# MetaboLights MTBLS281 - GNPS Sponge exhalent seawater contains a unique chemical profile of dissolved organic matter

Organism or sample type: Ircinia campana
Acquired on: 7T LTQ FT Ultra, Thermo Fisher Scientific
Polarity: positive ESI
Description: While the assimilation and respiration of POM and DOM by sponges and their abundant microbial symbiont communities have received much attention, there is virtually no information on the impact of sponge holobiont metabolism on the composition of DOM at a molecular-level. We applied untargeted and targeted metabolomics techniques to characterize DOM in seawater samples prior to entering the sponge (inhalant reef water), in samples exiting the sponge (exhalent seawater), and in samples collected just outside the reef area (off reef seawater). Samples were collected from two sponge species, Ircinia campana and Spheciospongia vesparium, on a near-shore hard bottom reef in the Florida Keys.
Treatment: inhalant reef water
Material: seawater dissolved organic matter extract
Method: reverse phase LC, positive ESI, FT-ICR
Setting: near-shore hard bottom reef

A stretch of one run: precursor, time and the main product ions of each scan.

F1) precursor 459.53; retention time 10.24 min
<peaks>
442.148 0.708,
441.138 1.000,
430.159 0.095,
429.123 0.118,
424.065 0.109,
423.048 0.131,
416.142 0.143,
415.067 0.140,
414.237 0.084,
413.068 0.147
</peaks>

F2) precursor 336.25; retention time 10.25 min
<peaks>
319.012 0.186,
318.176 1.000,
308.150 0.065,
306.312 0.064,
300.151 0.109,
292.168 0.132,
290.226 0.119,
276.203 0.783,
236.129 0.246,
204.068 0.156
</peaks>

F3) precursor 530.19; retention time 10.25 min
<peaks>
520.599 0.070,
513.090 0.307,
512.227 1.000,
511.312 0.297,
500.408 0.070,
494.903 0.160,
494.178 0.205,
493.411 0.069,
486.225 0.158,
485.290 0.097
</peaks>

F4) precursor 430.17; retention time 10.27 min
<peaks>
413.075 0.352,
412.195 1.000,
411.203 0.313,
400.080 0.133,
394.233 0.165,
386.283 0.249,
385.155 0.129,
384.272 0.150,
370.300 0.173,
368.265 0.145
</peaks>

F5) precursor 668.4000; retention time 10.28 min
<peaks>
658.876 0.123,
651.232 0.324,
650.687 0.207,
650.112 1.000,
638.217 0.117,
632.977 0.094,
632.239 0.164,
624.223 0.141,
615.192 0.123,
606.172 0.145
</peaks>

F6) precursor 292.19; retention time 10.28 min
<peaks>
275.188 0.040,
274.087 0.636,
264.077 0.037,
261.960 0.055,
257.015 0.152,
256.132 1.000,
248.000 0.061,
246.091 0.072,
245.068 0.111,
229.090 0.050
</peaks>

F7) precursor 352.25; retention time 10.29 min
<peaks>
335.025 0.110,
334.163 1.000,
333.225 0.053,
322.189 0.039,
320.195 0.044,
316.138 0.177,
308.193 0.092,
306.194 0.090,
292.970 0.039,
292.150 0.040
</peaks>

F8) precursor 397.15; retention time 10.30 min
<peaks>
380.128 0.071,
379.204 1.000,
378.263 0.247,
367.344 0.105,
361.087 0.139,
353.161 0.141,
352.171 0.066,
351.066 0.135,
337.217 0.074,
335.234 0.081
</peaks>

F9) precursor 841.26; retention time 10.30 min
<peaks>
823.174 1.000,
822.294 0.303,
811.410 0.124,
810.729 0.131,
808.244 0.130,
805.287 0.282,
797.178 0.163,
796.274 0.161,
779.056 0.151,
726.511 0.105
</peaks>

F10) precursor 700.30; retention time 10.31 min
<peaks>
691.575 0.061,
683.209 0.108,
682.204 1.000,
681.399 0.148,
670.338 0.082,
667.052 0.050,
665.115 0.100,
664.153 0.137,
656.355 0.122,
571.309 0.056
</peaks>

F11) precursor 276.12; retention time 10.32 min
<peaks>
259.103 0.062,
258.107 1.000,
257.130 0.087,
248.072 0.095,
247.106 0.045,
246.123 0.071,
244.194 0.063,
230.216 0.210,
216.182 0.082,
205.967 0.045
</peaks>

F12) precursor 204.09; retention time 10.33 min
<peaks>
187.004 0.076,
185.973 1.000,
176.134 0.165,
167.925 0.381,
162.154 0.127,
160.032 0.131,
157.995 0.047,
144.050 0.056,
138.029 0.079,
125.904 0.454
</peaks>
